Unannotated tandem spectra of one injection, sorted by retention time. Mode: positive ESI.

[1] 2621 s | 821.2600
mass | Relative intensity (%)
195.0214 | 9
221.9277 | 44
576.6276 | 11
577.5953 | 14
604.5769 | 12
621.6356 | 25
622.5676 | 7
626.9804 | 22
647.6129 | 22
648.5142 | 100
649.6426 | 26
719.4911 | 11
720.5031 | 10
803.6553 | 23

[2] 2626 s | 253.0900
mass | Relative intensity (%)
137.1154 | 6
151.0713 | 5
168.8947 | 5
177.0240 | 5
193.0212 | 21
193.8907 | 6
195.0202 | 68
197.0358 | 11
207.1652 | 13
210.9683 | 100
217.1606 | 25
225.2126 | 8
235.1553 | 83
236.2459 | 6

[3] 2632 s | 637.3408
mass | Relative intensity (%)
215.0451 | 4
229.0352 | 5
285.0970 | 6
297.0581 | 16
311.0833 | 4
337.2086 | 4
353.1479 | 24
367.2331 | 11
375.0698 | 40
385.2307 | 4
417.1430 | 5
431.1500 | 100
432.1226 | 7
581.2516 | 31

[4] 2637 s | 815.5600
mass | Relative intensity (%)
183.9633 | 11
198.9630 | 1
623.5518 | 3
628.6212 | 3
629.5651 | 11
630.5796 | 100
631.5778 | 3
674.7498 | 1
717.5922 | 2
728.5121 | 1
741.5803 | 2
757.6174 | 1
797.6755 | 7
815.5515 | 6

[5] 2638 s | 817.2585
mass | Relative intensity (%)
141.1046 | 5
141.8426 | 5
175.8804 | 6
182.0551 | 5
184.0733 | 100
185.0775 | 8
188.2218 | 5
195.0024 | 7
198.9742 | 50
206.8903 | 5
429.8915 | 5
461.4619 | 6
513.2463 | 6
604.3557 | 5

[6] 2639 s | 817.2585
mass | Relative intensity (%)
184.0126 | 61
198.9358 | 30
576.1978 | 15
599.6279 | 38
600.5912 | 38
624.5896 | 16
625.5730 | 15
630.7233 | 21
631.7366 | 62
632.6584 | 100
645.6183 | 23
757.6035 | 13
798.7473 | 18
799.5587 | 40

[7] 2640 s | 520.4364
mass | Relative intensity (%)
281.0828 | 14
381.1591 | 11
431.2812 | 8
458.3658 | 11
461.2532 | 20
462.5538 | 8
463.3002 | 16
475.5752 | 14
476.4016 | 20
485.5060 | 11
486.3389 | 7
503.3677 | 100
504.3810 | 33
505.2034 | 10

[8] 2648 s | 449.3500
mass | Relative intensity (%)
85.0637 | 20
86.0786 | 10
99.0668 | 16
100.0915 | 10
141.0670 | 64
142.0841 | 52
143.0647 | 13
149.9590 | 5
289.0945 | 39
290.1355 | 90
291.1054 | 100
308.1367 | 17
309.1423 | 20
431.2143 | 11

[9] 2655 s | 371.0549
mass | Relative intensity (%)
129.0200 | 16
147.0308 | 13
195.0888 | 24
241.1127 | 18
259.1483 | 45
268.2698 | 5
295.0161 | 9
311.0030 | 11
313.0908 | 4
329.0306 | 99
330.1074 | 4
353.1463 | 26
355.0724 | 100
355.8240 | 4

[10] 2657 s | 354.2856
mass | Relative intensity (%)
103.0590 | 100
175.1063 | 69
267.0163 | 11
309.2475 | 2
335.7171 | 1
337.2553 | 30

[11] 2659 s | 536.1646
mass | Relative intensity (%)
147.0658 | 4
149.0451 | 58
167.0556 | 14
221.0845 | 13
223.0638 | 10
225.0435 | 5
239.0953 | 6
281.0517 | 79
299.0623 | 100
326.9664 | 8
341.0188 | 10
344.9770 | 27
359.0294 | 15
415.0372 | 40

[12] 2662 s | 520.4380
mass | Relative intensity (%)
155.1177 | 13
390.2926 | 21
419.2817 | 11
439.2990 | 13
446.0987 | 12
447.3479 | 26
457.2429 | 28
460.3406 | 16
475.3892 | 100
501.8404 | 40
502.5426 | 60
503.3397 | 88
504.2205 | 38
511.9417 | 15

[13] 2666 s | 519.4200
mass | Relative intensity (%)
281.0757 | 11
313.2375 | 10
415.0675 | 17
429.1355 | 26
457.3795 | 9
459.4632 | 24
461.3553 | 16
474.4410 | 67
475.4764 | 10
483.3072 | 11
500.5806 | 53
501.4523 | 100
502.4565 | 39
503.2141 | 46

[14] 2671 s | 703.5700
mass | Relative intensity (%)
183.9685 | 100
185.0480 | 24
186.0415 | 12
643.4875 | 2
644.4742 | 3
685.5914 | 19
686.4250 | 1

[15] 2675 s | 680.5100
mass | Relative intensity (%)
125.0002 | 1
184.0735 | 100
185.0772 | 28
186.0779 | 15
680.5155 | 2

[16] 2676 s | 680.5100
mass | Relative intensity (%)
184.0063 | 100
185.0194 | 28
185.9948 | 14
495.5347 | 1
556.5154 | 2
599.5599 | 5
617.4912 | 7
622.4767 | 2
627.0992 | 1
635.5103 | 12
644.2862 | 1
645.2333 | 2
662.5067 | 8
663.4534 | 4

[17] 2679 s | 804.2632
mass | Relative intensity (%)
184.0167 | 12
281.0023 | 46
297.0485 | 20
340.9892 | 16
355.0380 | 38
371.0839 | 55
429.0840 | 62
445.1134 | 49
503.0953 | 100
519.0783 | 24
619.5614 | 28
741.2112 | 63
745.5901 | 10
786.6227 | 13

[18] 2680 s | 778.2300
mass | Relative intensity (%)
184.0329 | 26
355.0663 | 13
357.0792 | 14
371.1064 | 17
373.1800 | 11
418.3699 | 14
431.1235 | 15
447.1886 | 10
503.1566 | 9
504.2636 | 11
505.1736 | 34
521.2079 | 14
743.1433 | 100
760.5298 | 25

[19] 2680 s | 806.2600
mass | Relative intensity (%)
184.0498 | 52
280.9902 | 30
355.1198 | 33
371.0434 | 35
373.0562 | 33
431.0351 | 49
447.1737 | 39
503.0576 | 40
504.0157 | 29
505.0688 | 97
621.6406 | 52
719.5724 | 32
743.0941 | 100
788.7031 | 44

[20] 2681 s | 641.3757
mass | Relative intensity (%)
194.9249 | 100
355.3243 | 6
456.4088 | 8
495.4141 | 8
517.4778 | 56
536.2922 | 12
557.4348 | 7
578.6416 | 8
583.4131 | 9
596.2914 | 15
599.1547 | 6
623.5250 | 27
624.5103 | 12
625.3130 | 6

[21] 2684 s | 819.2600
mass | Relative intensity (%)
183.9834 | 6
463.3611 | 5
563.2692 | 4
575.5319 | 100
601.4717 | 27
602.5293 | 39
633.6625 | 10
634.6718 | 24
647.6275 | 7
759.5317 | 5
774.6390 | 4
775.5411 | 5
800.8528 | 5
801.5673 | 8

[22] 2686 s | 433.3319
mass | Relative intensity (%)
99.0487 | 14
127.0248 | 55
141.0785 | 64
148.9284 | 20
210.8864 | 4
275.0479 | 100
289.0488 | 86
293.0835 | 26
307.1360 | 22
320.8671 | 39
322.8946 | 26
345.0346 | 4
415.1814 | 16
416.4439 | 4

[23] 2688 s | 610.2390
mass | Relative intensity (%)
104.1071 | 12
149.0450 | 17
184.0733 | 27
185.0768 | 7
221.0844 | 27
239.0949 | 12
281.0512 | 15
285.0099 | 29
299.0621 | 19
344.9775 | 5
355.0701 | 100
400.9846 | 12
415.0380 | 10
418.9962 | 6

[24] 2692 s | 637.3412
mass | Relative intensity (%)
281.0908 | 3
311.1154 | 5
315.1170 | 2
319.0180 | 3
337.2148 | 5
353.1659 | 6
367.1987 | 11
375.1068 | 42
376.0021 | 2
385.2112 | 5
417.1537 | 4
431.1903 | 100
432.1959 | 4
581.2477 | 9

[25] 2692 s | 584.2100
mass | Relative intensity (%)
163.0605 | 2
237.0796 | 100
238.0801 | 30
239.0762 | 52
311.0981 | 5
312.0990 | 3
313.0966 | 6

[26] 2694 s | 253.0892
mass | Relative intensity (%)
151.0640 | 6
169.1690 | 8
171.0972 | 5
179.2069 | 6
193.1146 | 18
195.0141 | 85
197.1277 | 5
210.0268 | 6
210.9715 | 100
211.9522 | 9
217.1697 | 18
225.2839 | 9
235.1556 | 85
236.1176 | 9

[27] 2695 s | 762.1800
mass | Relative intensity (%)
184.0109 | 30
184.9810 | 3
355.1241 | 11
357.1061 | 3
371.0746 | 11
431.1638 | 3
489.0809 | 25
505.0426 | 12
577.5374 | 34
579.1649 | 12
621.6492 | 5
711.1462 | 17
727.1117 | 100
744.5778 | 5

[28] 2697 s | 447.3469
mass | Relative intensity (%)
85.0994 | 12
99.0698 | 10
141.0938 | 53
148.9436 | 7
289.0802 | 100
289.8764 | 2
307.1367 | 15

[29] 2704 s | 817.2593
mass | Relative intensity (%)
124.9999 | 3
144.8665 | 2
184.0735 | 100
185.0769 | 10
195.0033 | 2
198.9744 | 26
219.1753 | 3
320.0286 | 2
398.2960 | 3
447.3392 | 3
456.1879 | 2
474.8829 | 2
629.2275 | 2
754.0559 | 2

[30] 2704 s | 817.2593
mass | Relative intensity (%)
183.9883 | 38
198.9178 | 13
219.1769 | 11
470.2931 | 10
526.3356 | 18
599.7052 | 10
600.6711 | 13
631.6316 | 55
632.5934 | 100
688.3835 | 50
744.3610 | 10
757.5596 | 10
798.7194 | 28
799.5898 | 30

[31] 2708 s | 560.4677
mass | Relative intensity (%)
207.1304 | 5
425.1040 | 4
429.0845 | 10
430.2875 | 6
461.3380 | 100
462.1794 | 5
479.3880 | 4
497.3702 | 16
500.4306 | 4
501.1660 | 5
515.4604 | 13
517.3209 | 5
542.3988 | 43
543.4141 | 19

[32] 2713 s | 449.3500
mass | Relative intensity (%)
85.0983 | 18
86.0872 | 11
141.1010 | 58
142.1003 | 51
143.1042 | 11
148.9557 | 12
150.0685 | 10
289.1741 | 42
290.2038 | 100
291.1635 | 84
308.2015 | 21
309.1752 | 20
431.3930 | 21
433.1731 | 5

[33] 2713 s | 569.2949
mass | Relative intensity (%)
345.0449 | 13
401.1078 | 57
457.1704 | 100
513.2330 | 3

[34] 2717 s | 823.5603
mass | Relative intensity (%)
104.1074 | 11
120.9665 | 10
184.0735 | 91
185.0774 | 6
206.0562 | 6
222.0140 | 76
223.0192 | 7
297.7951 | 5
305.9812 | 100
341.3091 | 6
602.5256 | 6
605.3421 | 6
624.4957 | 6
646.4573 | 7

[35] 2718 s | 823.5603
mass | Relative intensity (%)
184.0619 | 16
221.9821 | 25
305.9272 | 56
628.4452 | 15
629.1367 | 13
638.5402 | 50
722.5372 | 13
736.5739 | 15
764.8180 | 33
765.6232 | 15
778.6029 | 17
787.6796 | 34
805.5634 | 100
806.5514 | 47

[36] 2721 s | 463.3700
mass | Relative intensity (%)
85.0954 | 35
141.0920 | 58
142.0811 | 42
155.1660 | 32
290.2005 | 47
291.1418 | 54
304.1334 | 57
305.2005 | 64
308.1624 | 32
309.1440 | 37
323.2247 | 32
351.1255 | 79
445.4085 | 80
446.1594 | 100

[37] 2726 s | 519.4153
mass | Relative intensity (%)
255.1242 | 12
281.1443 | 30
415.0163 | 45
429.1410 | 21
431.1617 | 15
461.2504 | 41
473.3947 | 20
474.3553 | 40
487.3930 | 14
491.2198 | 16
500.7193 | 45
501.4134 | 83
502.3379 | 39
503.1207 | 100

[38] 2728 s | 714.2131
mass | Relative intensity (%)
154.9297 | 19
210.9915 | 16
265.3131 | 21
303.3091 | 15
355.0563 | 74
371.0991 | 100
375.1276 | 29
393.2097 | 21
394.3622 | 12
401.3147 | 10
449.2406 | 19
577.5138 | 58
578.6121 | 18
669.3625 | 70

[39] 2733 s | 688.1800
mass | Relative intensity (%)
223.0640 | 27
225.0449 | 16
281.0518 | 22
283.0500 | 10
285.0108 | 41
287.0060 | 20
299.0617 | 23
300.0625 | 12
301.0581 | 20
355.0703 | 96
356.0704 | 53
357.0680 | 100
361.0260 | 13
431.0898 | 12

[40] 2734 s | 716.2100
mass | Relative intensity (%)
136.0260 | 7
155.0102 | 20
160.9000 | 7
167.9220 | 7
184.0733 | 100
220.0226 | 6
314.7946 | 8
503.4294 | 6
533.8502 | 8
569.6428 | 7

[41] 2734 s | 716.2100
mass | Relative intensity (%)
184.0382 | 65
355.0838 | 83
356.1537 | 52
357.1062 | 99
371.2263 | 87
372.1460 | 69
373.0510 | 100
445.1475 | 25
579.6085 | 31
657.5267 | 23
671.4542 | 30
698.1001 | 53
698.7926 | 49
699.9030 | 33

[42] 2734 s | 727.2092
mass | Relative intensity (%)
109.1017 | 2
146.9819 | 100
184.0730 | 10
216.8887 | 2
399.0951 | 2
440.2158 | 2
521.4557 | 22
522.4603 | 24
543.4390 | 32
544.4419 | 35
602.1177 | 2
607.5660 | 7
667.4290 | 5
668.4356 | 9

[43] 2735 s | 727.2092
mass | Relative intensity (%)
184.0618 | 1
487.3604 | 1
543.4435 | 12
544.5105 | 10
607.6658 | 3
626.5448 | 1
629.6494 | 16
664.4410 | 3
667.4569 | 100
668.4731 | 69
669.6127 | 3
682.4468 | 9
708.6628 | 2
709.6548 | 1

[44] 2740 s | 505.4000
mass | Relative intensity (%)
281.0521 | 45
282.0526 | 36
283.0390 | 77
343.2035 | 17
417.1527 | 34
418.1350 | 21
442.3331 | 16
447.4036 | 20
459.3831 | 17
460.3475 | 73
486.8419 | 18
487.5439 | 100
488.4742 | 25
489.1691 | 22

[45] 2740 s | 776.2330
mass | Relative intensity (%)
183.9955 | 35
280.9644 | 22
355.0219 | 23
371.0406 | 34
429.1910 | 31
445.0891 | 37
503.1258 | 60
519.0491 | 17
591.5497 | 17
717.5986 | 33
740.4037 | 31
741.1730 | 100
757.7054 | 11
758.5868 | 30

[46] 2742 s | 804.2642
mass | Relative intensity (%)
183.9851 | 100
280.9736 | 39
355.0421 | 42
371.0450 | 43
429.0442 | 53
444.3560 | 23
445.1139 | 39
503.0503 | 73
519.0975 | 36
605.6488 | 13
619.5649 | 39
741.1110 | 83
745.5339 | 21
786.5848 | 34

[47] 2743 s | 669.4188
mass | Relative intensity (%)
431.1649 | 54
432.0989 | 94
474.1276 | 17
484.4786 | 17
503.1087 | 20
504.1293 | 100
522.1397 | 22
544.6215 | 17
563.1346 | 29
564.1036 | 95
571.4837 | 20
613.3278 | 71
624.4539 | 30
651.5005 | 25

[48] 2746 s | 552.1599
mass | Relative intensity (%)
237.0572 | 100
237.9222 | 4
239.1780 | 1
503.0953 | 23
507.5135 | 2
533.4083 | 2
534.9147 | 22

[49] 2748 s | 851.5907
mass | Relative intensity (%)
102.0552 | 32
124.9379 | 34
184.0736 | 19
211.9695 | 18
225.9856 | 13
243.9960 | 100
244.9989 | 14
284.0277 | 38
373.2145 | 11
374.2186 | 10
523.2573 | 14
750.4503 | 21
819.4743 | 70
820.4783 | 11

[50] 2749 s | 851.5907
mass | Relative intensity (%)
311.2500 | 3
324.2411 | 35
385.2219 | 17
465.2870 | 2
496.3342 | 5
566.2573 | 28
607.5021 | 100
608.3817 | 2
666.6812 | 2
788.6040 | 1
791.2917 | 1
793.6230 | 1
806.4647 | 32
833.6975 | 2

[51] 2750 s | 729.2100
mass | Relative intensity (%)
183.9788 | 100
185.0328 | 6
544.5138 | 2
545.4728 | 6
630.5814 | 9
631.4314 | 5
668.4659 | 6
669.4949 | 42
670.5549 | 14
671.4534 | 2
684.4205 | 2
693.5659 | 2
710.9165 | 2
711.6013 | 9

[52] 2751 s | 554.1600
mass | Relative intensity (%)
102.0352 | 3
102.1415 | 3
117.1186 | 3
174.2104 | 3
195.0769 | 3
237.0796 | 100
238.0796 | 29
239.0761 | 51
268.3205 | 3
285.9308 | 3
378.8322 | 3
447.4742 | 3
492.7051 | 3
520.1681 | 3

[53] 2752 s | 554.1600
mass | Relative intensity (%)
237.0531 | 100
238.0417 | 40
239.0379 | 77
239.7932 | 2
311.3040 | 2
491.5615 | 6
504.1015 | 4
505.1325 | 45
508.8143 | 6
509.5035 | 7
534.6989 | 1
535.7167 | 7
536.9282 | 53
537.6050 | 5

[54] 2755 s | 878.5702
mass | Relative intensity (%)
183.9798 | 100
385.3798 | 2
550.5862 | 3
568.4496 | 4
605.7120 | 2
633.6187 | 2
634.5948 | 7
693.6177 | 6
791.5173 | 18
792.7147 | 2
793.6780 | 4
820.4740 | 2
833.5734 | 3
860.7791 | 10

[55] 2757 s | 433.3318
mass | Relative intensity (%)
85.0843 | 31
99.0406 | 16
127.0357 | 54
141.0423 | 64
148.9260 | 17
210.8728 | 6
275.0772 | 100
289.0265 | 91
293.1033 | 28
307.1900 | 21
318.9019 | 5
320.8617 | 39
322.9100 | 30
415.3393 | 12

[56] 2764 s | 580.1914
mass | Relative intensity (%)
266.2519 | 34
267.2523 | 26
323.2565 | 27
482.4697 | 28
499.4333 | 34
517.3960 | 50
520.0526 | 42
522.4419 | 22
535.5508 | 100
550.4451 | 19
561.4537 | 43
562.4885 | 99
563.7391 | 87
571.8104 | 20

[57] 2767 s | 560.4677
mass | Relative intensity (%)
141.1273 | 5
443.3969 | 5
455.3210 | 5
461.3559 | 100
462.4562 | 6
479.2690 | 7
486.4637 | 6
497.3488 | 11
500.4750 | 10
514.8730 | 7
515.5369 | 16
542.5247 | 43
543.5888 | 17
551.6721 | 4

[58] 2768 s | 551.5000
mass | Relative intensity (%)
123.1462 | 10
125.0795 | 4
137.0431 | 9
139.1003 | 2
151.1011 | 4
165.1194 | 5
221.1167 | 10
239.1721 | 100
240.2166 | 2
257.2806 | 2
295.2889 | 3
313.2701 | 2
469.4003 | 2
533.4265 | 5

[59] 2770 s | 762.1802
mass | Relative intensity (%)
183.9995 | 16
184.9888 | 3
355.1578 | 5
371.1458 | 5
431.0947 | 3
489.1084 | 7
505.0761 | 13
577.5673 | 10
579.0997 | 16
621.5389 | 9
711.1196 | 7
727.1486 | 100
743.5837 | 2
744.5831 | 5

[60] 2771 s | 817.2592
mass | Relative intensity (%)
184.0502 | 43
184.9520 | 8
430.0303 | 6
577.4020 | 12
583.6807 | 6
625.4946 | 11
631.6119 | 36
632.5549 | 100
688.3800 | 10
756.7806 | 6
757.6041 | 11
759.6215 | 5
798.6438 | 17
799.6283 | 32

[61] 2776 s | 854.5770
mass | Relative intensity (%)
91.0548 | 5
95.0856 | 4
102.0551 | 6
109.1018 | 5
120.9663 | 50
121.1012 | 3
124.0371 | 19
124.9999 | 4
184.0736 | 41
207.9976 | 3
222.0140 | 100
487.2211 | 5
769.4952 | 7
818.5271 | 3

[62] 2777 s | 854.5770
mass | Relative intensity (%)
184.1514 | 6
221.9868 | 59
588.3444 | 17
610.5935 | 24
633.6846 | 17
655.6874 | 15
669.5309 | 28
753.5144 | 100
767.5751 | 22
769.6293 | 24
794.4326 | 7
809.5713 | 9
836.5887 | 16
837.5460 | 7

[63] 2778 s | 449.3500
mass | Relative intensity (%)
85.1161 | 23
99.0796 | 16
141.0586 | 67
142.0960 | 47
143.1074 | 15
289.1648 | 27
290.2180 | 95
291.1668 | 100
308.1807 | 19
309.2523 | 30
313.3107 | 31
392.9737 | 9
431.3903 | 38
432.8977 | 11

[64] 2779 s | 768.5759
mass | Relative intensity (%)
95.0858 | 5
97.1014 | 2
109.1015 | 4
123.1170 | 2
184.0736 | 5
198.9746 | 32
199.9776 | 2
216.9849 | 3
239.2374 | 8
313.2744 | 15
489.2597 | 2
511.2380 | 2
512.2443 | 3
551.5039 | 100

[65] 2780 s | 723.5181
mass | Relative intensity (%)
146.9819 | 17
148.9978 | 9
184.0735 | 81
185.0780 | 15
186.0790 | 9
194.7970 | 8
376.1208 | 7
410.9308 | 7
426.1262 | 7
490.0844 | 7
540.4752 | 100
552.4971 | 7
573.0489 | 6
664.4702 | 28

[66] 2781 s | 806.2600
mass | Relative intensity (%)
184.0249 | 100
184.9983 | 16
371.0923 | 5
373.0819 | 4
429.1356 | 4
503.1500 | 4
504.1006 | 5
505.1538 | 8
589.5556 | 13
621.6328 | 7
665.6742 | 5
743.2593 | 18
787.6522 | 7
788.5565 | 12

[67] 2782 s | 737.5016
mass | Relative intensity (%)
118.0503 | 11
184.0734 | 100
185.0771 | 27
186.0777 | 14
309.2670 | 2
352.1784 | 3
446.4500 | 2
453.6670 | 2
564.4843 | 3
565.4995 | 12
596.4768 | 5
719.5933 | 2
728.3411 | 3
737.5061 | 6

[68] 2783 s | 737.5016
mass | Relative intensity (%)
184.0686 | 15
185.0098 | 6
186.0517 | 5
552.5790 | 9
564.7617 | 8
565.5074 | 30
595.6841 | 11
596.5157 | 100
620.5575 | 9
639.4237 | 5
679.3733 | 6
692.4657 | 9
719.5165 | 17
720.5564 | 6

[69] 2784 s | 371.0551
mass | Relative intensity (%)
129.0426 | 8
147.0645 | 9
161.0574 | 3
195.0197 | 29
237.1124 | 3
241.1080 | 9
259.1144 | 26
268.9373 | 5
294.9712 | 15
310.9577 | 10
325.2894 | 4
329.0190 | 100
353.0907 | 23
355.0731 | 40

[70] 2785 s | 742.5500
mass | Relative intensity (%)
184.0399 | 31
601.6115 | 75
644.6977 | 10
649.5010 | 36
665.7356 | 7
679.5006 | 8
682.9810 | 11
683.6362 | 90
684.6951 | 7
696.6411 | 18
697.5343 | 100
698.4692 | 11
724.5868 | 32
725.5830 | 18

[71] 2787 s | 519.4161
mass | Relative intensity (%)
163.0545 | 51
281.1869 | 31
297.0374 | 33
393.3383 | 17
415.1003 | 57
438.3184 | 17
459.4500 | 24
473.3380 | 30
474.3927 | 88
483.4577 | 18
500.4042 | 30
501.5201 | 100
502.3689 | 48
503.2104 | 63

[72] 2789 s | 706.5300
mass | Relative intensity (%)
183.9725 | 100
184.9529 | 27
185.9561 | 11
661.7057 | 1
688.5698 | 3

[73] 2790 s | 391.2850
mass | Relative intensity (%)
71.0973 | 13
113.0725 | 34
148.9619 | 92
166.9805 | 19
233.1509 | 2
260.9580 | 22
277.9207 | 2
279.1196 | 100
279.8145 | 1
289.2290 | 1
328.2866 | 1
331.2610 | 1
346.3062 | 2
373.3157 | 7

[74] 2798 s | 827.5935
mass | Relative intensity (%)
93.0703 | 3
95.0860 | 4
97.0651 | 3
102.0553 | 100
109.1014 | 3
119.0858 | 3
121.1014 | 5
135.1172 | 3
184.0736 | 7
243.9961 | 4
279.2686 | 10
324.2905 | 4
644.4734 | 4
794.4699 | 3

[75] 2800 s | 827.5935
mass | Relative intensity (%)
269.2087 | 3
324.2356 | 26
361.2543 | 16
441.2586 | 3
496.2966 | 7
541.2745 | 2
542.2946 | 29
582.8436 | 3
583.5349 | 100
767.5132 | 7
768.5206 | 7
781.5769 | 3
782.5214 | 26
809.5356 | 5

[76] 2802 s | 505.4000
mass | Relative intensity (%)
281.1281 | 75
282.0517 | 47
283.0738 | 94
417.1248 | 21
442.3497 | 25
445.4083 | 26
447.2614 | 24
459.3687 | 29
460.3160 | 100
469.4893 | 32
470.4044 | 17
487.3150 | 93
488.2851 | 34
489.1595 | 38

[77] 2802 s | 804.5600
mass | Relative intensity (%)
183.9812 | 100
221.9173 | 21
280.9413 | 3
371.1041 | 4
429.1219 | 5
445.0776 | 4
503.1547 | 8
564.3625 | 5
583.5601 | 5
605.5397 | 4
619.5708 | 5
703.4396 | 24
741.0250 | 6
786.6517 | 7

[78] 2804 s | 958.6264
mass | Relative intensity (%)
287.0233 | 10
651.6932 | 11
652.5675 | 15
653.6355 | 100
676.3083 | 6
680.5361 | 7
776.6388 | 9
784.4796 | 7
804.4779 | 5
862.1570 | 5
898.6356 | 12
900.7134 | 8
913.8729 | 8
940.8020 | 19

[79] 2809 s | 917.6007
mass | Relative intensity (%)
195.0063 | 46
219.1858 | 48
362.0905 | 18
470.3825 | 30
471.4278 | 16
564.2812 | 41
686.4763 | 26
732.7510 | 27
742.6246 | 16
743.5016 | 32
799.5510 | 100
857.7722 | 15
899.6555 | 43
900.6151 | 15

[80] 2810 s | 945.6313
mass | Relative intensity (%)
219.1638 | 29
261.1541 | 10
279.1504 | 18
362.2050 | 26
564.5923 | 8
624.4536 | 100
632.3604 | 5
725.5822 | 9
743.6172 | 5
783.3978 | 11
787.5946 | 9
799.4500 | 19
826.5790 | 6
927.5638 | 7

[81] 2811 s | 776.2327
mass | Relative intensity (%)
183.9758 | 19
280.9454 | 9
355.0359 | 14
371.1584 | 18
429.0052 | 20
445.0460 | 15
503.1043 | 34
519.1536 | 8
591.5770 | 10
593.5242 | 18
717.4796 | 100
740.2593 | 8
741.1670 | 56
758.6371 | 27

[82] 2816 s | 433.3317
mass | Relative intensity (%)
85.0965 | 26
99.1186 | 14
127.0947 | 49
141.0572 | 53
148.9750 | 17
275.1059 | 92
289.0940 | 100
293.1337 | 31
307.1806 | 21
320.9691 | 33
321.8788 | 6
322.9343 | 24
415.3559 | 14
416.2689 | 7

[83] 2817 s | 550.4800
mass | Relative intensity (%)
123.0721 | 11
125.0480 | 3
137.0654 | 7
139.0869 | 2
151.1023 | 5
165.1141 | 4
221.1740 | 11
239.1835 | 100
270.2575 | 4
295.2376 | 3
307.3348 | 2
313.3052 | 2
350.3400 | 11
532.5583 | 3

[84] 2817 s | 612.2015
mass | Relative intensity (%)
149.0450 | 5
221.0839 | 4
285.0094 | 7
287.0068 | 4
299.0624 | 2
355.0700 | 2
357.0677 | 5
387.1135 | 5
388.1182 | 7
443.1773 | 25
444.1806 | 44
499.2399 | 44
500.2432 | 100
556.3049 | 4

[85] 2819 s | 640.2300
mass | Relative intensity (%)
281.0284 | 20
355.0569 | 50
371.0891 | 100
445.2157 | 24
455.4200 | 29
503.1135 | 42
535.3528 | 30
559.5576 | 20
576.5438 | 23
577.5801 | 52
582.4104 | 22
621.5179 | 25
622.5433 | 50
623.5403 | 30

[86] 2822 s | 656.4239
mass | Relative intensity (%)
443.1773 | 5
499.2400 | 100
555.3026 | 67
611.3650 | 15

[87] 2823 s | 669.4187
mass | Relative intensity (%)
431.0481 | 51
432.0860 | 100
473.0102 | 23
474.1201 | 39
484.2512 | 15
504.1293 | 34
563.9611 | 74
571.4684 | 21
606.4753 | 30
611.2671 | 94
613.3283 | 27
624.3516 | 49
650.5617 | 21
651.5126 | 23

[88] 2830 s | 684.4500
mass | Relative intensity (%)
221.0661 | 4
341.0290 | 11
355.1019 | 20
429.1251 | 96
430.1082 | 5
445.1718 | 3
489.1369 | 4
559.5798 | 4
577.1617 | 19
579.1107 | 5
611.3949 | 100
612.3412 | 3
621.5182 | 3
666.6588 | 8

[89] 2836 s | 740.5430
mass | Relative intensity (%)
377.2687 | 4
571.5625 | 4
599.5907 | 11
639.3597 | 15
642.7443 | 5
647.3861 | 17
649.5253 | 10
659.5461 | 5
677.6230 | 5
681.4441 | 6
682.6566 | 3
695.4717 | 100
722.5419 | 18
723.6152 | 7

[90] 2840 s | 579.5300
mass | Relative intensity (%)
123.0348 | 7
135.1108 | 11
149.1752 | 7
239.1753 | 38
240.1901 | 51
241.2363 | 18
248.2135 | 18
265.2415 | 69
266.2552 | 100
267.2075 | 44
321.3116 | 7
322.2589 | 19
323.3272 | 15
561.5403 | 10

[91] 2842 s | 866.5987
mass | Relative intensity (%)
258.0690 | 100
563.2453 | 14
564.9897 | 16
578.6685 | 17
581.1026 | 13
593.5903 | 14
609.5654 | 76
681.5620 | 67
765.6101 | 25
803.1995 | 79
807.7762 | 12
830.8306 | 14
848.6398 | 36
849.8177 | 14

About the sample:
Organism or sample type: Mus musculus
Mass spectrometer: LTQ Orbitrap Velos
Material: lung
Method: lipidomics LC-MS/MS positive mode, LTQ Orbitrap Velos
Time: 2 days
Data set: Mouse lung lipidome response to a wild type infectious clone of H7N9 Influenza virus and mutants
